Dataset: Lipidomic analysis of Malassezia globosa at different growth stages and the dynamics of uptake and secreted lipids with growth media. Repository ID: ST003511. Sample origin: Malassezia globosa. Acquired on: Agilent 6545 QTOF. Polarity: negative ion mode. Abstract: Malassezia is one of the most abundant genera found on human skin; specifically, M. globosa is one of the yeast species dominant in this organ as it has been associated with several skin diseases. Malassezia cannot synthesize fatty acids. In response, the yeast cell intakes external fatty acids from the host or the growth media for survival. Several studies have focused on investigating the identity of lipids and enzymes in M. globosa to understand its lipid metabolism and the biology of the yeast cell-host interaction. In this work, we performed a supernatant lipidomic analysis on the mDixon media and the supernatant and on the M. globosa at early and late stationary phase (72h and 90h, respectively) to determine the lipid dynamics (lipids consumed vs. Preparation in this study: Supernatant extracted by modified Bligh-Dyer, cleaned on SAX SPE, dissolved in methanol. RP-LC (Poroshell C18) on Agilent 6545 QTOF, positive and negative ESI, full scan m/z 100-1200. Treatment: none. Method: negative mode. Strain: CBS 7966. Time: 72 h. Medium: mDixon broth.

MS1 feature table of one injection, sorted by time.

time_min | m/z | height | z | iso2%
24.19 | 200.060 | 1.3e3 | - | -
24.19 | 216.054 | 1.2e3 | - | -
24.19 | 1679.392 | 1.2e3 | 1 | -
24.19 | 304.107 | 1.2e3 | - | -
24.19 | 129.021 | 1.2e3 | - | -
24.19 | 276.057 | 1.1e3 | - | -
24.19 | 405.099 | 9.8e2 | - | -
24.19 | 317.107 | 9.4e2 | - | -
24.19 | 318.104 | 1.8e3 | - | -
24.19 | 277.055 | 1.4e3 | - | -
24.19 | 303.055 | 1.4e3 | - | -
24.19 | 157.012 | 1.4e3 | - | -
24.19 | 260.008 | 1.2e3 | - | -
24.19 | 289.109 | 1.1e3 | - | -
24.20 | 217.053 | 2.2e3 | - | -
24.20 | 319.100 | 2.1e3 | - | -
24.20 | 203.001 | 1.4e3 | - | -
24.20 | 136.862 | 1.0e3 | - | -
24.20 | 275.057 | 1.9e3 | - | -
24.20 | 146.012 | 1.3e3 | - | -
24.21 | 169.833 | 1.1e3 | - | -
24.22 | 701.584 | 9.7e2 | - | -
24.22 | 313.219 | 1.4e3 | - | -
24.22 | 129.002 | 1.3e3 | - | -
24.22 | 203.016 | 1.2e3 | - | -
24.22 | 156.014 | 1.0e3 | - | -
24.22 | 1217.137 | 9.3e2 | - | -
24.23 | 232.013 | 1.7e3 | - | -
24.23 | 1500.158 | 9.8e2 | - | -
24.24 | 164.005 | 9.4e2 | - | -
24.24 | 543.443 | 9.2e2 | - | -
24.24 | 128.002 | 1.9e3 | - | -
24.24 | 118.900 | 1.2e3 | - | -
24.24 | 783.564 | 9.4e2 | - | -
24.25 | 743.141 | 1.1e3 | - | -
24.25 | 462.315 | 9.5e2 | - | -
24.25 | 431.301 | 9.4e2 | - | -
24.26 | 399.312 | 1.6e3 | - | -
24.26 | 1823.429 | 1.1e3 | - | -
24.26 | 543.316 | 1.1e3 | - | -
24.26 | 299.027 | 9.3e2 | - | -
24.27 | 202.998 | 1.3e3 | - | -
24.27 | 731.624 | 9.4e2 | - | -
24.27 | 142.925 | 1.1e3 | - | -
24.27 | 399.295 | 1.1e3 | - | -
24.28 | 418.326 | 1.7e3 | - | -
24.28 | 500.365 | 1.9e3 | - | -
24.28 | 446.320 | 1.8e3 | - | -
24.29 | 236.106 | 1.1e3 | - | -
24.29 | 118.996 | 9.6e2 | - | -
24.29 | 428.308 | 1.2e3 | - | -
24.29 | 414.327 | 1.1e3 | - | -
24.30 | 744.142 | 1.1e3 | - | -
24.30 | 559.312 | 1.0e3 | - | -
24.30 | 1086.131 | 9.8e2 | - | -
24.30 | 593.129 | 9.5e2 | - | -
24.30 | 769.623 | 9.2e2 | 1 | -
24.31 | 457.320 | 1.4e3 | - | -
24.31 | 490.318 | 1.0e3 | - | -
24.32 | 461.330 | 2.1e3 | - | -
24.32 | 514.325 | 2.0e3 | - | -
24.32 | 517.322 | 1.5e3 | - | -
24.32 | 414.312 | 1.4e3 | - | -
24.32 | 503.321 | 1.1e3 | - | -
24.32 | 485.335 | 1.0e3 | - | -
24.32 | 218.928 | 1.2e3 | - | -
24.32 | 756.628 | 1.0e3 | - | -
24.33 | 116.928 | 1.7e3 | - | -
24.33 | 444.322 | 1.3e3 | - | -
24.33 | 516.324 | 1.3e3 | - | -
24.33 | 1027.161 | 9.2e2 | - | -
24.34 | 755.625 | 1.6e3 | - | -
24.34 | 412.313 | 1.4e3 | - | -
24.34 | 221.155 | 1.0e3 | - | -
24.34 | 659.401 | 2.3e3 | - | -
24.34 | 157.012 | 1.3e3 | - | -
24.35 | 136.892 | 1.2e3 | - | -
24.35 | 177.002 | 9.7e2 | - | -
24.35 | 487.361 | 2.2e3 | - | -
24.35 | 1053.888 | 1.6e3 | 1 | 47
24.36 | 1989.461 | 1.3e3 | 1 | -
24.36 | 1981.460 | 1.1e3 | - | -
24.37 | 1027.869 | 1.2e3 | 1 | -
24.37 | 462.312 | 1.2e3 | - | -
24.37 | 443.317 | 9.3e2 | - | -
24.38 | 528.452 | 1.1e3 | - | -
24.38 | 165.056 | 1.0e3 | - | -
24.38 | 313.098 | 1.0e3 | - | -
24.38 | 462.333 | 1.0e3 | - | -
24.39 | 239.076 | 1.5e3 | - | -
24.39 | 167.038 | 1.2e3 | - | -
24.39 | 316.078 | 9.4e2 | - | -
24.40 | 165.001 | 2.0e3 | - | -
24.40 | 1751.411 | 1.9e3 | - | -
24.40 | 764.602 | 1.6e3 | - | -
24.40 | 220.053 | 1.3e3 | - | -
24.40 | 292.056 | 1.1e3 | - | -
24.40 | 113.003 | 2.3e3 | - | -
24.40 | 276.058 | 1.4e3 | - | -
24.40 | 305.104 | 1.3e3 | - | -
24.41 | 190.004 | 2.0e3 | - | -
24.41 | 404.103 | 1.9e3 | - | -
24.41 | 303.055 | 1.9e3 | - | -
24.41 | 173.061 | 1.5e3 | - | -
24.41 | 175.004 | 1.4e3 | - | -
24.41 | 156.014 | 1.1e3 | - | -
24.41 | 170.833 | 9.6e2 | - | -
24.41 | 231.046 | 9.6e2 | - | -
24.41 | 391.102 | 9.3e2 | - | -
24.41 | 1752.411 | 1.7e3 | 1 | -
24.41 | 375.108 | 1.5e3 | - | -
24.41 | 274.060 | 1.3e3 | - | -
24.41 | 103.057 | 1.2e3 | - | -
24.41 | 405.098 | 1.1e3 | - | -
24.41 | 390.106 | 9.7e2 | - | -
24.42 | 186.007 | 2.2e3 | - | -
24.42 | 205.014 | 2.1e3 | - | -
24.42 | 289.109 | 1.9e3 | - | -
24.42 | 317.107 | 1.3e3 | - | -
24.43 | 204.056 | 2.1e3 | - | -
24.43 | 265.052 | 1.9e3 | - | -
24.43 | 114.005 | 1.7e3 | - | -
24.43 | 713.622 | 1.6e3 | - | -
24.43 | 374.110 | 1.1e3 | - | -
24.43 | 607.460 | 1.7e3 | - | -
24.43 | 530.468 | 1.4e3 | - | -
24.43 | 102.005 | 1.3e3 | - | -
24.43 | 247.061 | 1.3e3 | - | -
24.43 | 117.000 | 1.2e3 | - | -
24.43 | 1280.115 | 1.0e3 | - | -
24.44 | 157.013 | 1.2e3 | - | -
24.44 | 263.059 | 1.0e3 | - | -
24.44 | 203.000 | 1.9e3 | - | -
24.44 | 261.004 | 1.2e3 | - | -
24.44 | 783.566 | 9.9e2 | - | -
24.44 | 241.145 | 9.6e2 | - | -
24.45 | 313.218 | 1.7e3 | - | -
24.45 | 543.301 | 1.3e3 | - | -
24.45 | 1903.446 | 1.2e3 | - | -
24.45 | 299.027 | 9.2e2 | - | -
24.45 | 454.292 | 1.5e3 | - | -
24.45 | 272.985 | 1.5e3 | - | -
24.45 | 529.320 | 1.0e3 | - | -
24.46 | 167.038 | 1.7e3 | - | -
24.46 | 709.649 | 1.4e3 | - | -
24.46 | 232.013 | 1.1e3 | - | -
24.46 | 265.149 | 1.3e3 | - | -
24.46 | 559.313 | 9.7e2 | - | -
24.47 | 1678.392 | 1.3e3 | - | -
24.48 | 1219.135 | 1.2e3 | - | -
24.48 | 105.038 | 1.0e3 | - | -
24.48 | 340.204 | 1.1e3 | - | -
24.49 | 461.311 | 2.1e3 | - | -
24.49 | 1277.103 | 1.0e3 | - | -
24.50 | 462.313 | 1.3e3 | - | -
24.50 | 1824.432 | 1.4e3 | - | -
24.50 | 399.312 | 1.3e3 | - | -
24.50 | 335.012 | 9.3e2 | - | -
24.51 | 489.317 | 2.0e3 | - | -
24.51 | 428.308 | 9.6e2 | - | -
24.51 | 429.304 | 1.9e3 | 1 | -
24.51 | 412.313 | 1.2e3 | - | -
24.52 | 1280.100 | 1.2e3 | - | -
24.53 | 143.902 | 2.2e3 | - | -
24.53 | 1603.373 | 1.3e3 | 1 | 67
24.53 | 1218.136 | 1.1e3 | - | -
24.53 | 1528.356 | 1.0e3 | 1 | -
24.53 | 175.874 | 9.9e2 | - | -
24.53 | 1220.134 | 9.4e2 | - | -
24.53 | 1754.410 | 1.3e3 | - | -
24.53 | 755.626 | 1.2e3 | 1 | -
24.53 | 1502.157 | 1.1e3 | - | -
24.53 | 399.294 | 1.0e3 | - | -
24.53 | 495.301 | 9.3e2 | - | -
24.54 | 189.022 | 9.6e2 | - | -
24.54 | 337.206 | 2.1e3 | - | -
24.54 | 487.363 | 1.9e3 | - | -
24.54 | 313.098 | 1.4e3 | - | -
24.54 | 1749.409 | 9.5e2 | - | -
24.55 | 223.043 | 1.4e3 | - | -
24.55 | 1278.103 | 1.4e3 | - | -
24.55 | 309.174 | 1.2e3 | - | -
24.55 | 294.182 | 1.1e3 | - | -
24.56 | 305.103 | 1.8e3 | - | -
24.56 | 172.064 | 1.4e3 | - | -
24.56 | 132.995 | 1.1e3 | - | -
24.56 | 261.004 | 1.0e3 | - | -
24.56 | 489.324 | 9.5e2 | - | -
24.56 | 543.298 | 9.2e2 | - | -
24.56 | 289.109 | 1.4e3 | - | -
24.56 | 221.051 | 1.1e3 | - | -
24.57 | 319.101 | 2.3e3 | - | -
24.57 | 200.059 | 1.5e3 | - | -
24.57 | 404.103 | 1.4e3 | - | -
24.57 | 129.002 | 1.4e3 | - | -
24.57 | 317.107 | 1.1e3 | - | -
24.57 | 111.010 | 9.5e2 | - | -
24.57 | 391.103 | 9.4e2 | - | -
24.57 | 405.100 | 9.1e2 | - | -
24.58 | 132.013 | 1.6e3 | - | -
